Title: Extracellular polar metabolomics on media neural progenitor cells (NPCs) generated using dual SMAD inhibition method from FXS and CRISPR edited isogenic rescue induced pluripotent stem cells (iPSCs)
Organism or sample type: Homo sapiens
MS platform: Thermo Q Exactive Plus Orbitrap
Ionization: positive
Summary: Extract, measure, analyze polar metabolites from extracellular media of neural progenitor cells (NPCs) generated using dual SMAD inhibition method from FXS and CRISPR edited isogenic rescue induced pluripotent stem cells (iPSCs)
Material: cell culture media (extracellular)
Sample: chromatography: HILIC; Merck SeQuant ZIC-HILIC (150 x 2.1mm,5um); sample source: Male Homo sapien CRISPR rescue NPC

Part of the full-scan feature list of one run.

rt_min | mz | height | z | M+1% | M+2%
5.25 | 253.085 | 4.2e5 | - | - | -
5.25 | 190.107 | 2.9e5 | - | - | -
5.25 | 210.079 | 2.5e5 | - | - | -
5.25 | 221.092 | 2.1e5 | - | - | -
5.25 | 126.066 | 2.0e5 | - | - | -
5.25 | 339.373 | 1.8e5 | - | - | -
5.25 | 268.140 | 1.4e5 | - | - | -
5.25 | 132.110 | 1.3e5 | - | - | -
5.25 | 255.046 | 1.0e5 | - | - | -
5.25 | 186.076 | 8.0e4 | - | - | -
5.28 | 283.069 | 3.3e5 | - | - | -
5.28 | 144.113 | 2.3e5 | - | - | -
5.28 | 151.086 | 2.2e5 | - | - | -
5.28 | 167.154 | 1.8e5 | - | - | -
5.28 | 255.154 | 1.7e5 | - | - | -
5.28 | 158.117 | 1.4e5 | - | - | -
5.28 | 370.233 | 1.3e5 | - | - | -
5.28 | 180.102 | 1.2e5 | - | - | -
5.28 | 187.144 | 1.1e5 | - | - | -
5.28 | 236.124 | 1.1e5 | - | - | -
5.28 | 278.247 | 1.0e5 | - | - | -
5.28 | 128.107 | 8.2e4 | - | - | -
5.28 | 156.149 | 8.1e4 | - | - | -
5.28 | 203.081 | 7.5e4 | - | - | -
5.30 | 130.123 | 4.4e5 | - | - | -
5.30 | 146.081 | 4.0e5 | - | - | -
5.30 | 152.118 | 3.4e5 | - | - | -
5.30 | 155.081 | 3.4e5 | - | - | -
5.30 | 144.102 | 3.3e5 | - | - | -
5.30 | 195.113 | 3.2e5 | - | - | -
5.30 | 114.111 | 3.1e5 | - | - | -
5.30 | 162.112 | 3.0e5 | - | - | -
5.30 | 102.092 | 2.9e5 | - | - | -
5.30 | 222.116 | 2.6e5 | - | - | -
5.30 | 196.133 | 2.6e5 | - | - | -
5.30 | 211.107 | 2.5e5 | - | - | -
5.30 | 183.113 | 2.3e5 | - | - | -
5.30 | 200.164 | 2.2e5 | - | - | -
5.30 | 472.176 | 2.1e5 | - | - | -
5.30 | 280.121 | 2.1e5 | - | - | -
5.30 | 277.199 | 2.0e5 | - | - | -
5.30 | 197.128 | 1.7e5 | - | - | -
5.30 | 182.084 | 1.7e5 | - | - | -
5.30 | 252.144 | 1.6e5 | - | - | -
5.30 | 140.070 | 1.6e5 | - | - | -
5.30 | 182.129 | 1.6e5 | - | - | -
5.30 | 192.113 | 1.5e5 | - | - | -
5.30 | 155.154 | 1.5e5 | - | - | -
5.30 | 180.113 | 1.4e5 | - | - | -
5.30 | 167.118 | 1.3e5 | - | - | -
5.30 | 184.108 | 1.2e5 | - | - | -
5.30 | 164.082 | 1.1e5 | - | - | -
5.30 | 239.248 | 1.0e5 | - | - | -
5.30 | 230.149 | 9.9e4 | - | - | -
5.30 | 514.311 | 9.8e4 | - | - | -
5.30 | 206.129 | 9.2e4 | - | - | -
5.30 | 166.134 | 9.1e4 | - | - | -
5.30 | 158.040 | 9.1e4 | - | - | -
5.30 | 135.055 | 6.3e4 | - | - | -
5.33 | 173.128 | 4.3e5 | - | - | -
5.33 | 168.076 | 4.3e5 | - | - | -
5.33 | 312.110 | 2.2e5 | - | - | -
5.33 | 198.123 | 2.1e5 | - | - | -
5.33 | 170.129 | 1.7e5 | - | - | -
5.33 | 151.097 | 1.7e5 | - | - | -
5.33 | 302.114 | 1.6e5 | - | - | -
5.33 | 168.113 | 1.5e5 | - | - | -
5.33 | 140.068 | 1.5e5 | - | - | -
5.33 | 193.154 | 1.3e5 | - | - | -
5.33 | 191.081 | 1.2e5 | - | - | -
5.33 | 169.133 | 1.1e5 | - | - | -
5.35 | 710.273 | 2.2e5 | - | - | -
5.35 | 125.107 | 2.0e5 | - | - | -
5.35 | 150.102 | 1.2e5 | - | - | -
5.37 | 533.124 | 3.1e5 | - | - | -
5.37 | 382.211 | 2.2e5 | - | - | -
5.40 | 76.076 | 2.4e5 | - | - | -
5.51 | 79.589 | 3.6e5 | - | - | -
5.58 | 81.975 | 4.3e5 | - | - | -
5.61 | 834.351 | 5.0e5 | - | - | -
5.68 | 70.065 | 3.3e5 | - | - | -
5.77 | 135.027 | 4.2e5 | - | - | -
5.77 | 451.196 | 3.3e5 | - | - | -
5.77 | 159.091 | 2.9e5 | - | - | -
5.79 | 102.055 | 4.3e5 | - | - | -
5.79 | 118.065 | 3.1e5 | - | - | -
5.82 | 92.037 | 4.2e5 | - | - | -
5.82 | 615.226 | 2.3e5 | - | - | -
5.84 | 734.776 | 2.4e5 | - | - | -
5.87 | 361.183 | 4.6e5 | - | - | -
5.87 | 180.999 | 4.4e5 | - | - | -
5.87 | 146.060 | 4.1e5 | - | - | -
5.87 | 382.211 | 3.1e5 | - | - | -
5.89 | 164.092 | 3.8e5 | - | - | -
5.89 | 533.124 | 2.7e5 | 1 | 51 | -
5.89 | 108.978 | 2.4e5 | - | - | -
5.89 | 144.081 | 2.3e5 | - | - | -
5.89 | 81.920 | 1.8e5 | - | - | -
5.89 | 362.175 | 1.6e5 | - | - | -
5.91 | 369.216 | 3.9e5 | - | - | -
5.91 | 517.156 | 3.7e5 | - | - | -
5.91 | 374.160 | 2.9e5 | - | - | -
5.91 | 342.169 | 2.6e5 | - | - | -
5.91 | 488.189 | 2.2e5 | - | - | -
5.91 | 432.200 | 1.6e5 | - | - | -
5.94 | 235.074 | 3.8e5 | - | - | -
5.94 | 409.211 | 3.0e5 | - | - | -
5.94 | 396.227 | 2.9e5 | - | - | -
5.94 | 131.162 | 2.4e5 | - | - | -
5.94 | 299.174 | 2.0e5 | - | - | -
5.94 | 118.082 | 1.5e5 | - | - | -
5.96 | 759.266 | 3.4e5 | 1 | 29 | -
5.96 | 299.043 | 3.1e5 | - | - | -
5.96 | 710.273 | 3.1e5 | 1 | 38 | -
5.96 | 302.114 | 1.9e5 | - | - | -
5.96 | 318.079 | 1.1e5 | - | - | -
5.96 | 302.102 | 7.8e4 | - | - | -
5.96 | 476.306 | 6.2e4 | - | - | -
5.98 | 367.149 | 1.0e5 | - | - | -
5.98 | 212.104 | 9.8e4 | - | - | -
6.01 | 255.100 | 1.8e5 | - | - | -
6.01 | 183.091 | 1.8e5 | - | - | -
6.01 | 775.237 | 1.2e5 | - | - | -
6.01 | 781.248 | 1.2e5 | - | - | -
6.01 | 124.041 | 9.6e4 | - | - | -
6.01 | 726.241 | 9.2e4 | - | - | -
6.01 | 200.128 | 7.4e4 | - | - | -
6.01 | 351.205 | 7.0e4 | - | - | -
6.03 | 472.176 | 3.7e5 | 1 | 26 | -
6.03 | 521.169 | 2.1e5 | - | - | -
6.03 | 116.143 | 9.6e4 | - | - | -
6.06 | 244.092 | 1.4e5 | - | - | -
6.06 | 284.196 | 1.2e5 | - | - | -
6.06 | 160.097 | 1.2e5 | - | - | -
6.06 | 182.084 | 1.2e5 | - | - | -
6.06 | 585.287 | 6.2e4 | - | - | -
6.08 | 88.112 | 2.7e5 | - | - | -
6.08 | 165.113 | 1.7e5 | - | - | -
6.08 | 232.118 | 1.5e5 | - | - | -
6.08 | 126.066 | 1.3e5 | - | - | -
6.08 | 302.121 | 1.0e5 | - | - | -
6.08 | 148.087 | 8.4e4 | - | - | -
6.08 | 294.202 | 7.0e4 | - | - | -
6.08 | 161.096 | 6.5e4 | - | - | -
6.10 | 266.074 | 1.4e5 | - | - | -
6.10 | 209.092 | 1.0e5 | - | - | -
6.10 | 175.108 | 7.5e4 | - | - | -
6.10 | 188.092 | 7.1e4 | - | - | -
6.10 | 177.138 | 6.5e4 | - | - | -
6.13 | 212.118 | 2.5e5 | - | - | -
6.13 | 169.076 | 2.1e5 | - | - | -
6.13 | 199.086 | 1.9e5 | - | - | -
6.13 | 230.140 | 1.9e5 | - | - | -
6.13 | 237.196 | 1.4e5 | - | - | -
6.13 | 169.072 | 1.4e5 | - | - | -
6.13 | 142.050 | 1.3e5 | - | - | -
6.13 | 158.117 | 1.2e5 | - | - | -
6.13 | 252.191 | 1.1e5 | - | - | -
6.13 | 157.170 | 1.0e5 | - | - | -
6.13 | 128.126 | 8.9e4 | - | - | -
6.13 | 179.154 | 8.2e4 | - | - | -
6.13 | 128.082 | 8.0e4 | - | - | -
6.13 | 543.150 | 7.5e4 | - | - | -
6.13 | 313.175 | 7.3e4 | - | - | -
6.13 | 368.425 | 7.0e4 | - | - | -
6.13 | 564.358 | 6.9e4 | - | - | -
6.13 | 119.049 | 6.0e4 | - | - | -
6.13 | 131.060 | 5.9e4 | - | - | -
6.15 | 494.157 | 6.8e4 | - | - | -
6.17 | 283.069 | 4.1e5 | - | - | -
6.17 | 215.139 | 8.0e4 | - | - | -
6.17 | 164.128 | 6.4e4 | - | - | -
6.17 | 409.183 | 6.2e4 | - | - | -
6.17 | 310.114 | 5.8e4 | - | - | -
6.17 | 249.144 | 5.8e4 | - | - | -
6.20 | 146.980 | 3.9e5 | - | - | -
6.20 | 150.077 | 3.1e5 | - | - | -
6.20 | 282.119 | 2.9e5 | - | - | -
6.20 | 170.081 | 2.3e5 | - | - | -
6.20 | 118.082 | 2.1e5 | - | - | -
6.20 | 175.144 | 1.9e5 | - | - | -
6.20 | 159.149 | 1.9e5 | - | - | -
6.20 | 128.953 | 1.4e5 | - | - | -
6.20 | 190.051 | 1.0e5 | - | - | -
6.20 | 177.095 | 9.3e4 | - | - | -
6.20 | 300.201 | 8.6e4 | - | - | -
6.20 | 203.139 | 8.5e4 | - | - | -
6.20 | 497.235 | 8.4e4 | - | - | -
6.20 | 178.097 | 8.1e4 | - | - | -
6.20 | 122.096 | 7.6e4 | - | - | -
6.20 | 172.097 | 7.6e4 | - | - | -
6.20 | 146.129 | 7.5e4 | - | - | -
6.20 | 189.113 | 7.4e4 | - | - | -
6.20 | 132.065 | 7.1e4 | - | - | -
6.20 | 274.038 | 6.9e4 | - | - | -
6.20 | 233.035 | 6.8e4 | - | - | -
6.20 | 215.081 | 6.6e4 | - | - | -
6.20 | 228.134 | 6.2e4 | - | - | -
6.22 | 193.118 | 1.6e5 | - | - | -
6.22 | 141.051 | 8.4e4 | - | - | -
